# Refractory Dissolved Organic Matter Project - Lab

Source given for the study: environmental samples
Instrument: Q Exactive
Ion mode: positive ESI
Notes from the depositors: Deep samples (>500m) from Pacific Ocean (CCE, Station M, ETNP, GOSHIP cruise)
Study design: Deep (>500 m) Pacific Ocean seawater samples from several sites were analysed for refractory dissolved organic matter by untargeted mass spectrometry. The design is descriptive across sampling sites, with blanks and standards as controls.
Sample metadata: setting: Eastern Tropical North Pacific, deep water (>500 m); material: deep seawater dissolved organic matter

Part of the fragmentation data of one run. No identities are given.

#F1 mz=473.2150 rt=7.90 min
           mass/charge  RelativeIntensity [%]
               269.152                     47
               293.153                     54
               297.146                     49
               307.169                     55
               325.142                     51
               335.163                     70
               339.158                     55
               349.179                     55
               353.174                     76
               363.158                     67
               367.153                     56
               367.190                     63
               377.173                     61
               381.132                     47
               381.169                     96
               381.205                     57
               385.199                     49
               395.183                     97
               395.222                     59
               399.180                     59
               409.199                     53
               413.156                     55
               413.197                     88
               427.212                     59
               429.229                     84
               441.150                     55
               441.192                    100
               455.200                     87

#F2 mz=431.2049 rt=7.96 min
           mass/charge  RelativeIntensity [%]
               255.137                      3
               279.138                      4
               293.152                      4
               297.148                      4
               307.169                      3
               311.128                      4
               311.164                      6
               321.148                      5
               325.144                      5
               325.180                      5
               335.164                      4
               339.123                      4
               339.160                      7
               339.195                      4
               343.155                      3
               353.137                      4
               353.175                     10
               357.171                      6
               367.193                      4
               371.154                      6
               371.184                      8
               381.167                      4
               385.201                      5
               387.180                      3
               399.138                      5
               399.179                      8
               413.192                      7
               431.211                    100

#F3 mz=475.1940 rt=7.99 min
           mass/charge  RelativeIntensity [%]
               177.090                     59
               231.136                     49
               295.132                     51
               309.149                     48
               323.165                     52
               327.159                     54
               337.144                     56
               337.179                    100
               341.174                     66
               351.159                     76
               355.155                     73
               355.191                     68
               365.173                     95
               369.169                     66
               379.191                     73
               383.148                     51
               383.187                     94
               397.201                     89
               401.157                     63
               401.197                     50
               415.168                     83
               415.213                     54
               425.196                     57
               429.228                     52
               431.199                     98
               443.158                     93
               443.214                     83
               457.224                     82

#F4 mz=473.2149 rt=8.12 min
           mass/charge  RelativeIntensity [%]
               179.105                      2
               189.091                      2
               211.111                      2
               309.146                      2
               321.147                      2
               335.163                      3
               335.200                      2
               343.155                      2
               349.142                      2
               353.175                      3
               363.158                      2
               367.190                      3
               381.168                      3
               381.207                      2
               385.166                      2
               395.185                      3
               395.224                      2
               399.182                      3
               409.238                      2
               413.196                      3
               423.180                      2
               427.210                      2
               429.229                      3
               441.187                      4
               455.197                      4
               455.248                      2
               456.001                      2
               473.221                    100

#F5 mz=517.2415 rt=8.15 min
           mass/charge  RelativeIntensity [%]
               107.085                      3
               135.080                      4
               147.080                      3
               151.075                      3
               161.095                      3
               163.111                      2
               167.069                      2
               177.090                      2
               203.070                      2
               211.148                      3
               231.101                      3
               245.116                      3
               309.150                      2
               333.145                      2
               337.143                      2
               365.176                      3
               411.179                      2
               421.204                      3
               457.219                      4
               471.242                      3
               473.214                      4
               473.256                      4
               485.184                      3
               485.224                      6
               499.229                      4
               504.002                      4
               505.005                      3
               517.237                    100

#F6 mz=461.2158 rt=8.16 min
           mass/charge  RelativeIntensity [%]
               229.122                     44
               253.123                     40
               281.154                     42
               295.171                     41
               313.145                     38
               323.164                     57
               327.161                     47
               337.182                     46
               341.140                     44
               341.175                     64
               351.161                     60
               355.192                     58
               357.170                     42
               359.187                     39
               365.173                     66
               369.174                     66
               383.188                     54
               383.223                     45
               387.182                     38
               397.240                     42
               401.160                     42
               401.198                     69
               411.180                     42
               415.214                     42
               417.190                     46
               429.190                    100
               443.200                     76
               443.245                     46

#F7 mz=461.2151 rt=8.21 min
           mass/charge  RelativeIntensity [%]
               231.102                     34
               281.155                     49
               309.151                     39
               313.144                     36
               323.129                     39
               323.166                     42
               327.161                     41
               333.149                     38
               337.145                     47
               337.182                     41
               341.178                     40
               351.161                     57
               355.155                     55
               355.193                     43
               365.176                     48
               369.171                     62
               369.207                     40
               383.187                     85
               383.224                     42
               387.183                     42
               397.201                     38
               401.196                     58
               411.181                     47
               415.215                     41
               417.191                     34
               417.228                     44
               429.191                    100
               443.199                     68

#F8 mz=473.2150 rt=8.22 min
           mass/charge  RelativeIntensity [%]
               109.101                      2
               173.095                      2
               187.111                      2
               307.170                      2
               321.150                      2
               325.179                      2
               335.164                      3
               339.160                      3
               349.145                      3
               353.175                      3
               363.158                      2
               363.196                      2
               367.190                      4
               377.174                      2
               381.169                      3
               381.208                      4
               395.184                      3
               395.218                      3
               399.182                      3
               413.194                      5
               423.218                      2
               427.249                      2
               429.227                      2
               441.187                      4
               455.205                      3
               455.248                      2
               456.002                      2
               473.220                    100

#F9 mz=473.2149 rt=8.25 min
           mass/charge  RelativeIntensity [%]
               159.079                      2
               161.095                      2
               293.153                      2
               307.170                      2
               321.148                      2
               335.163                      2
               339.158                      2
               339.195                      2
               349.181                      2
               353.175                      2
               353.212                      2
               363.160                      2
               363.197                      2
               367.154                      2
               367.190                      3
               367.227                      2
               371.185                      2
               377.175                      2
               381.170                      3
               381.207                      2
               395.181                      3
               395.223                      3
               413.197                      4
               429.233                      3
               441.187                      5
               455.198                      4
               456.003                      2
               473.219                    100

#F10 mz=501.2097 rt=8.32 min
           mass/charge  RelativeIntensity [%]
               135.080                     47
               153.091                     47
               161.095                     52
               177.091                     55
               189.126                     40
               215.106                     45
               217.122                     55
               229.121                     47
               231.138                     41
               245.116                     51
               255.137                     45
               307.169                     40
               321.148                     52
               335.163                     46
               339.160                     54
               363.193                     52
               377.174                     53
               381.207                     48
               409.201                     53
               423.217                     63
               427.210                     41
               439.250                     48
               441.189                     54
               441.229                     66
               457.214                    100
               469.181                     52
               469.225                     49
               483.237                     75

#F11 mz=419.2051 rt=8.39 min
           mass/charge  RelativeIntensity [%]
               187.112                      3
               267.137                      5
               271.134                      3
               271.169                      3
               273.150                      3
               281.154                      6
               285.149                      3
               295.135                      3
               295.171                      3
               299.165                      7
               309.150                      4
               313.146                      4
               313.182                      6
               319.154                      8
               323.165                      6
               327.161                      6
               341.177                      8
               341.213                      4
               345.172                      5
               355.192                      3
               359.152                      3
               359.188                      9
               369.170                      6
               373.205                      4
               387.179                      7
               401.194                      4
               407.997                      6
               419.210                    100

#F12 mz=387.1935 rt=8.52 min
           mass/charge  RelativeIntensity [%]
               225.125                     18
               253.122                     21
               267.138                     33
               281.116                     20
               281.154                     28
               283.168                     18
               285.147                     20
               295.133                     32
               295.167                     29
               299.166                     31
               309.151                     46
               309.186                     46
               313.145                     37
               313.181                     32
               323.166                     21
               327.124                     24
               327.161                     75
               327.197                     63
               331.129                    100
               337.145                     23
               337.181                     25
               341.176                     33
               341.212                     46
               343.190                     22
               355.159                     58
               355.186                     63
               369.171                     29
               369.208                     57

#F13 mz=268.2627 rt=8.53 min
           mass/charge  RelativeIntensity [%]
               211.205                      1
               268.263                    100

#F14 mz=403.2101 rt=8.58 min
           mass/charge  RelativeIntensity [%]
               241.120                      5
               255.137                      5
               269.118                      4
               269.152                      5
               283.134                      7
               283.169                      8
               293.153                      5
               297.148                      7
               297.183                      8
               307.169                      6
               311.128                      8
               311.164                     10
               311.201                      5
               315.159                      6
               325.144                      5
               325.180                     14
               329.139                      5
               329.175                      7
               339.196                      6
               343.155                     10
               343.191                     14
               353.176                      7
               357.206                      9
               359.183                      8
               371.147                      8
               371.186                     13
               385.201                     10
               403.216                    100

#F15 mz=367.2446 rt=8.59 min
           mass/charge  RelativeIntensity [%]
               177.090                      1
               215.107                      1
               243.138                      1
               253.123                      1
               265.122                      1
               265.160                      1
               279.137                      1
               279.174                      1
               289.181                      1
               293.118                      1
               293.154                      1
               307.133                      2
               307.168                      2
               321.148                      1
               321.185                      1
               325.177                      1
               335.124                      1
               335.157                      1
               339.161                      1
               339.197                      1
               349.144                      1
               349.181                      2
               367.247                    100

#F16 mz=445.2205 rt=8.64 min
           mass/charge  RelativeIntensity [%]
               241.121                     34
               293.153                     33
               307.168                     49
               311.162                     38
               321.183                     38
               325.142                     39
               325.179                     58
               335.164                     43
               339.158                     35
               339.194                     49
               349.176                     52
               353.173                     68
               353.210                     36
               367.189                    100
               367.227                     39
               371.184                     73
               385.164                     36
               385.203                     90
               395.183                     54
               395.224                     34
               399.217                     44
               401.230                     34
               409.199                     33
               413.156                     50
               413.193                     80
               427.205                     76
               427.249                     43
               431.999                     64

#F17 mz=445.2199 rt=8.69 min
           mass/charge  RelativeIntensity [%]
               229.121                     35
               293.118                     32
               293.152                     49
               307.168                     54
               311.163                     45
               321.148                     36
               321.185                     39
               325.180                     65
               335.162                     49
               339.195                     54
               349.179                     35
               353.138                     35
               353.174                     80
               353.212                     38
               367.190                     73
               367.227                     40
               371.184                     56
               381.169                     35
               381.208                     35
               385.200                    100
               395.185                     40
               395.223                     33
               399.216                     49
               413.154                     34
               413.197                     87
               427.209                     49
               427.253                     56
               431.997                     48

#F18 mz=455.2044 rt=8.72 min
           mass/charge  RelativeIntensity [%]
               279.136                      2
               293.152                      2
               309.149                      2
               317.152                      2
               335.163                      3
               337.178                      2
               339.159                      2
               349.143                      2
               349.182                      3
               349.215                      2
               353.174                      2
               363.159                      2
               363.195                      3
               367.190                      2
               377.168                      3
               377.212                      3
               381.204                      3
               395.185                      5
               395.221                      5
               405.169                      2
               409.198                      2
               409.241                      3
               411.214                      3
               423.178                      2
               423.222                      3
               437.193                      2
               437.235                      4
               455.200                    100

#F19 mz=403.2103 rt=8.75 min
           mass/charge  RelativeIntensity [%]
               243.138                      3
               251.144                      4
               265.159                      3
               269.117                      3
               269.153                      3
               283.133                      5
               283.168                      6
               293.155                      4
               297.148                      4
               297.185                      3
               307.165                      4
               311.129                      4
               311.165                      7
               315.160                      3
               325.144                      4
               325.181                     11
               329.140                      4
               329.175                      7
               339.198                      3
               343.155                      7
               343.192                     13
               353.176                      7
               357.207                      7
               371.150                      5
               371.188                     10
               385.201                      6
               385.239                      3
               403.215                    100

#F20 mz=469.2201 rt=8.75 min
           mass/charge  RelativeIntensity [%]
                95.084                      2
               121.099                      2
               155.068                      2
               201.089                      2
               213.127                      2
               215.105                      2
               229.120                      2
               307.166                      2
               309.147                      2
               335.163                      2
               337.141                      2
               349.141                      2
               349.179                      3
               363.193                      3
               377.175                      4
               391.190                      3
               391.227                      2
               395.183                      3
               407.218                      2
               409.198                      4
               425.231                      4
               437.194                      3
               437.235                      2
               451.201                      4
               451.247                      3
               456.000                      4
               457.002                      2
               469.222                    100

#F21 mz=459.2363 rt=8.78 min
           mass/charge  RelativeIntensity [%]
                51.022                     10
                51.026                      8
               123.117                      4
               149.096                      4
               215.107                      4
               269.152                      4
               311.168                      4
               321.185                      4
               325.180                      5
               339.160                      5
               339.198                      4
               349.181                      6
               353.176                      4
               363.197                      5
               367.191                      7
               371.186                      4
               381.170                      4
               381.208                      7
               385.205                      5
               399.179                      5
               399.218                      8
               409.203                      6
               413.234                      5
               415.211                      6
               427.172                      5
               427.214                      8
               441.224                      8
               459.239                    100

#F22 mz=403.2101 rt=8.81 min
           mass/charge  RelativeIntensity [%]
               229.123                      3
               255.137                      5
               265.122                      4
               265.159                      3
               269.118                      3
               269.155                      3
               283.134                      5
               283.168                      7
               293.155                      3
               297.150                      4
               297.182                      4
               307.170                      4
               311.130                      4
               311.165                      8
               315.161                      3
               325.145                      4
               325.181                      9
               329.176                      6
               339.161                      5
               343.155                      8
               343.192                     14
               353.174                      7
               357.212                      5
               371.150                      5
               371.188                     11
               385.203                      7
               385.242                      5
               403.214                    100

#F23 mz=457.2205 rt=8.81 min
           mass/charge  RelativeIntensity [%]
               255.139                      2
               259.133                      2
               305.153                      2
               319.170                      2
               323.165                      2
               333.186                      2
               337.144                      2
               337.180                      3
               337.218                      2
               347.164                      3
               351.159                      3
               351.196                      3
               361.180                      2
               365.176                      3
               365.212                      3
               379.189                      4
               379.224                      3
               383.185                      3
               395.222                      2
               397.201                      3
               397.239                      2
               411.217                      2
               411.255                      2
               413.233                      3
               425.192                      4
               439.209                      2
               439.252                      4
               457.224                    100

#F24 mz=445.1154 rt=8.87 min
           mass/charge  RelativeIntensity [%]
               119.085                      1
               231.101                      1
               293.153                      1
               325.178                      1
               335.165                      1
               339.197                      1
               349.180                      1
               353.175                      2
               353.214                      1
               357.207                      1
               367.192                      1
               367.228                      1
               371.186                      1
               385.164                      1
               385.201                      2
               385.238                      1
               395.184                      1
               395.222                      1
               399.214                      1
               399.254                      1
               401.230                      1
               413.190                      2
               413.234                      1
               427.206                      2
               427.251                      1
               432.002                      2
               433.006                      1
               445.116                    100

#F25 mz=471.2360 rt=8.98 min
           mass/charge  RelativeIntensity [%]
               109.100                     48
               161.095                     47
               187.110                     51
               241.122                     52
               245.152                     48
               265.157                     51
               299.164                     48
               305.152                     47
               319.169                     53
               325.177                     47
               333.183                     61
               347.163                     49
               351.194                     58
               361.178                     63
               365.177                     62
               365.211                     59
               375.194                     48
               379.189                     56
               393.205                     65
               393.242                     51
               397.200                     56
               411.180                     69
               411.220                     87
               427.246                     69
               439.211                    100
               453.227                     83
               453.264                     67
               455.998                     86

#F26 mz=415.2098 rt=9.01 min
           mass/charge  RelativeIntensity [%]
               255.138                      2
               267.138                      2
               281.154                      2
               295.133                      2
               295.169                      3
               309.148                      2
               309.185                      3
               313.143                      2
               323.164                      4
               323.200                      3
               327.195                      2
               337.180                      5
               337.217                      3
               341.180                      3
               341.212                      2
               355.155                      2
               355.191                      6
               355.228                      4
               365.176                      3
               369.206                      3
               369.243                      2
               371.219                      2
               383.186                      6
               383.223                      2
               397.200                      3
               397.237                      4
               408.002                      2
               415.211                    100

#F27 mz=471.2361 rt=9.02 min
           mass/charge  RelativeIntensity [%]
               193.085                     40
               203.105                     52
               215.105                     49
               323.162                     45
               333.185                     55
               347.201                     43
               351.195                     69
               361.179                     49
               365.174                     47
               365.211                     60
               375.195                     42
               379.192                     89
               383.183                     42
               393.202                     58
               393.243                     44
               397.201                     42
               407.220                     43
               411.216                    100
               411.254                     50
               421.201                     39
               425.231                     58
               425.270                     50
               427.246                     67
               439.208                     82
               453.226                     76
               453.265                     54
               455.995                     79
               457.003                     41

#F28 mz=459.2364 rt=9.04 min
           mass/charge  RelativeIntensity [%]
                51.022                     83
                51.026                    100
               133.101                     38
               173.096                     49
               269.155                     43
               279.138                     39
               307.170                     41
               321.148                     42
               321.186                     43
               325.181                     52
               335.164                     45
               339.196                     71
               349.181                     42
               353.176                     50
               353.212                     42
               363.197                     40
               367.192                     54
               381.208                     90
               381.247                     39
               385.199                     42
               399.180                     39
               399.218                     46
               409.204                     43
               423.181                     49
               427.174                     44
               427.214                     71
               441.230                     39
               456.001                     58

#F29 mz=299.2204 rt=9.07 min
           mass/charge  RelativeIntensity [%]
               172.923                      1
               185.131                      1
               197.095                      1
               197.132                      1
               211.111                      1
               211.148                      1
               215.106                      1
               221.132                      1
               225.090                      1
               225.126                      2
               225.163                      1
               239.108                      2
               239.143                      5
               239.178                      1
               243.100                      1
               243.137                      1
               253.158                      1
               257.117                      1
               257.153                      1
               267.101                      1
               267.137                      2
               271.132                      1
               271.169                      1
               281.117                      1
               281.155                      2
               281.189                      1
               287.999                      1
               299.220                    100

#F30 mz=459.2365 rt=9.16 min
           mass/charge  RelativeIntensity [%]
                51.022                     82
                51.026                     98
               109.064                     38
               119.086                     38
               177.092                     38
               229.122                     43
               271.133                     38
               279.138                     47
               293.154                     43
               311.167                     38
               321.184                     42
               325.180                     55
               339.197                     43
               349.181                     65
               353.176                     47
               353.212                     39
               363.197                     41
               367.192                     72
               367.228                     44
               381.206                    100
               381.244                     42
               385.204                     42
               399.218                     76
               409.200                     40
               415.248                     52
               427.211                     95
               441.266                     63
               456.002                     56

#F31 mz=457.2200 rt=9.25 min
           mass/charge  RelativeIntensity [%]
               121.101                      2
               173.132                      2
               187.111                      2
               229.122                      3
               269.152                      2
               283.130                      2
               295.168                      2
               333.184                      2
               337.215                      2
               347.164                      2
               351.196                      3
               361.217                      2
               365.176                      3
               365.212                      3
               379.191                      3
               379.227                      4
               383.184                      3
               383.222                      2
               397.194                      4
               397.240                      5
               407.223                      2
               411.252                      3
               413.228                      3
               425.193                      4
               425.234                      3
               439.206                      2
               439.250                      3
               457.223                    100

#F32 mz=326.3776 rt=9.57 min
           mass/charge  RelativeIntensity [%]
               252.146                      1
               266.125                      1
               266.161                      1
               294.157                      1
               308.172                      1
               326.377                    100

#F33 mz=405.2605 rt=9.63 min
           mass/charge  RelativeIntensity [%]
               111.117                      1
               121.101                      1
               133.101                      1
               135.080                      1
               147.080                      1
               161.095                      1
               211.147                      1
               227.143                      2
               239.108                      1
               255.176                      1
               277.142                      2
               285.112                      1
               295.170                      2
               305.169                      1
               313.181                      2
               317.188                      1
               327.196                      2
               341.177                      1
               345.184                      4
               355.227                      2
               359.202                      2
               369.168                      2
               369.207                      2
               373.202                      2
               373.240                      1
               377.212                      3
               390.048                      1
               405.262                    100

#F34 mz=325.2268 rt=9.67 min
           mass/charge  RelativeIntensity [%]
               159.080                     12
               173.096                     12
               195.115                     11
               209.094                     15
               209.131                     14
               223.110                     15
               223.147                     23
               227.106                     11
               237.127                     18
               237.164                     29
               247.146                     23
               249.163                     14
               251.143                     53
               251.179                     29
               255.136                     15
               265.122                     66
               265.158                    100
               265.194                     23
               279.173                     16
               281.160                     15
               283.167                     20
               293.116                     19
               293.152                     71
               293.188                     16
               296.188                     46
               297.187                     34
               307.168                     24
               307.202                     13

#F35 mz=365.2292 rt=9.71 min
           mass/charge  RelativeIntensity [%]
               121.101                      1
               189.090                      2
               201.129                      1
               221.133                      1
               229.121                      1
               243.101                      1
               249.128                      1
               259.095                      2
               263.142                      2
               265.157                      2
               277.158                      3
               287.126                      1
               291.137                      3
               291.173                      3
               293.150                      1
               305.154                      5
               305.190                      7
               319.170                      2
               323.164                      2
               323.201                      2
               333.148                      3
               333.185                      3
               337.180                      3
               337.218                      2
               347.163                      2
               347.198                      4
               360.000                      2
               365.233                    100

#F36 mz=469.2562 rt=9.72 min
           mass/charge  RelativeIntensity [%]
                60.906                     32
                66.962                     36
               107.085                     32
               109.100                     50
               133.063                     52
               133.100                     33
               138.854                     32
               167.040                     34
               213.125                     52
               239.140                     36
               255.136                     33
               281.153                     54
               283.168                     41
               285.148                     44
               349.181                     47
               359.198                     46
               363.198                     42
               377.209                     52
               391.223                     34
               409.236                     73
               409.275                     42
               419.218                     51
               423.250                     56
               425.269                     65
               437.192                     46
               451.285                     69
               455.998                    100
               457.004                     32

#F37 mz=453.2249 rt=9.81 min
           mass/charge  RelativeIntensity [%]
               107.084                     59
               133.100                     66
               147.115                     45
               188.842                     48
               231.099                     47
               239.142                     71
               255.099                     47
               263.142                     75
               319.167                     69
               333.183                     57
               347.200                     45
               351.194                     48
               351.231                     58
               361.180                     65
               375.195                     66
               375.232                     93
               379.188                     64
               379.226                     96
               389.245                     58
               393.203                     88
               393.243                     68
               401.191                     64
               403.225                     61
               409.235                    100
               421.198                     91
               421.237                     93
               435.256                     42
               448.151                     42

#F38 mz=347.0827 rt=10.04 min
           mass/charge  RelativeIntensity [%]
               100.123                      1
               111.916                      1
               114.021                      1
               121.100                      1
               161.058                      1
               183.116                      1
               187.075                      1
               227.142                      1
               239.831                      1
               245.154                      1
               251.142                      2
               251.179                      1
               268.185                      1
               271.135                      1
               273.184                      1
               287.177                      1
               297.185                      2
               297.247                      1
               305.186                      1
               315.197                      4
               319.069                      1
               319.167                      1
               322.005                      1
               329.140                      2
               329.212                      1
               331.991                      1
               335.998                      2
               347.081                    100

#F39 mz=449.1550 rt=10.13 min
           mass/charge  RelativeIntensity [%]
               367.107                      3
               381.085                      2
               383.097                     14
               389.251                      2
               401.109                      3
               403.122                     26
               406.116                      3
               408.133                      4
               421.133                    100
               426.137                     30
               431.261                      3
               432.001                      3
               444.149                     25

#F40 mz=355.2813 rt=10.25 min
           mass/charge  RelativeIntensity [%]
               355.059                      1
               355.161                      1
               355.198                      1
               355.246                     20
               355.280                    100

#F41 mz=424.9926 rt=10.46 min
           mass/charge  RelativeIntensity [%]
                52.049                      1
                60.000                      1
                65.027                      1
                88.959                      1
                90.071                      1
               142.186                      1
               164.958                      1
               194.824                      1
               197.086                      1
               220.854                      1
               247.147                      2
               250.134                      1
               266.010                      1
               271.712                      1
               274.036                      1
               288.829                      1
               318.160                      1
               319.235                      1
               346.075                      1
               357.147                      3
               393.243                      2
               424.992                    100

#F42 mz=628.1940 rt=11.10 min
           mass/charge  RelativeIntensity [%]
                57.003                     55
                59.057                     53
                63.001                     62
                66.964                     53
                85.101                     75
                94.054                     74
                94.988                     68
               115.035                    100
               153.053                     60
               165.895                     64
               193.992                     71
               276.018                     69
               277.162                     59
               373.677                     67
               429.882                     73
               432.943                     78
               539.100                     73
               542.400                     70
               545.433                     62
               568.553                     72

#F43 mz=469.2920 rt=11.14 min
           mass/charge  RelativeIntensity [%]
               141.130                      1
               155.146                      1
               171.008                      3
               189.018                      2
               273.072                      1
               287.088                      5
               301.104                      1
               315.155                      1
               329.173                      1
               357.202                      8
               371.218                     22
               372.222                      1
               375.322                     10
               385.234                      3
               405.333                     37
               406.336                      1
               469.288                    100

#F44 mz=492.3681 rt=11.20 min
           mass/charge  RelativeIntensity [%]
                65.076                      8
               102.074                      7
               105.043                      9
               113.095                     14
               119.150                      8
               127.968                     10
               133.085                     19
               134.935                      9
               149.022                     12
               233.090                     13
               239.008                     18
               249.290                      7
               290.064                      8
               293.139                      8
               296.224                      8
               317.986                      8
               351.133                     52
               352.135                    100
               436.999                      8
               492.366                     36

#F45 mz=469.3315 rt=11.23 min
           mass/charge  RelativeIntensity [%]
                85.064                      3
                95.085                      2
               137.132                      3
               141.128                      5
               155.142                     11
               171.004                      5
               181.120                      3
               189.016                      4
               195.134                      2
               199.015                     19
               217.025                     16
               287.089                      4
               297.150                      3
               315.156                     19
               329.137                      8
               329.173                     12
               343.153                      4
               357.206                      5
               371.217                     14
               375.322                     76
               391.320                      2
               405.287                      3
               405.332                    100
               454.309                      2
               469.337                     78

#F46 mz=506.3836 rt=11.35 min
           mass/charge  RelativeIntensity [%]
                53.040                     12
                54.036                     11
                55.043                     10
                71.003                     13
                73.980                     14
               100.926                     16
               115.967                     14
               127.111                     34
               149.192                     12
               183.932                     13
               236.941                     12
               281.689                     12
               375.855                     13
               380.243                     13
               394.909                     15
               422.118                     20
               424.345                    100
               493.943                     13
               506.378                     68

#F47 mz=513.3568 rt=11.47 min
           mass/charge  RelativeIntensity [%]
                56.927                      2
                57.035                      2
                57.039                      4
               143.106                      1
               171.004                      3
               181.119                      1
               189.015                      2
               256.263                      1
               283.262                      1
               315.157                      1
               329.169                      1
               330.140                      1
               331.114                      1
               331.150                      2
               343.187                      1
               345.164                      1
               357.202                      4
               358.205                      2
               359.211                      1
               371.218                     11
               372.221                      4
               373.224                      3
               385.232                      1
               467.311                      3
               513.357                    100

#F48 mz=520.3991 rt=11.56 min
           mass/charge  RelativeIntensity [%]
                66.896                     18
                78.984                     18
               123.874                     17
               129.069                     22
               186.021                     19
               281.295                     21
               281.328                     17
               282.278                     44
               298.795                     20
               355.406                     20
               394.215                     22
               520.393                    100

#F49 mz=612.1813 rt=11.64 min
           mass/charge  RelativeIntensity [%]
                91.057                     41
               114.073                     12
               149.044                     10
               167.055                     30
               221.083                      9
               239.094                     54
               240.095                     17
               241.091                     25
               268.977                      8
               270.974                      6
               285.009                     20
               286.009                      8
               287.010                     14
               299.061                     39
               300.061                     17
               301.058                     34
               303.019                     15
               304.019                      6
               305.018                      9
               346.972                      8
               355.069                     60
               356.069                     34
               357.067                    100
               373.079                     11
               374.080                      7
               375.077                     20
               417.034                      9
               420.992                     20

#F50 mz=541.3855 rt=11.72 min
           mass/charge  RelativeIntensity [%]
                60.042                      1
               171.005                      1
               171.137                      1
               189.015                      1
               211.130                      1
               225.182                      1
               343.187                      1
               355.188                      1
               357.202                      3
               358.169                      1
               358.207                      1
               359.143                      1
               359.178                      1
               371.218                      3
               372.222                      1
               373.194                      2
               541.386                    100

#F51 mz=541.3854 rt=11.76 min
           mass/charge  RelativeIntensity [%]
                60.042                      1
               171.005                      1
               189.015                      1
               209.150                      1
               225.183                      1
               343.186                      1
               355.189                      1
               357.203                      3
               358.171                      1
               358.208                      1
               359.182                      1
               371.219                      3
               372.222                      1
               373.195                      2
               541.386                    100
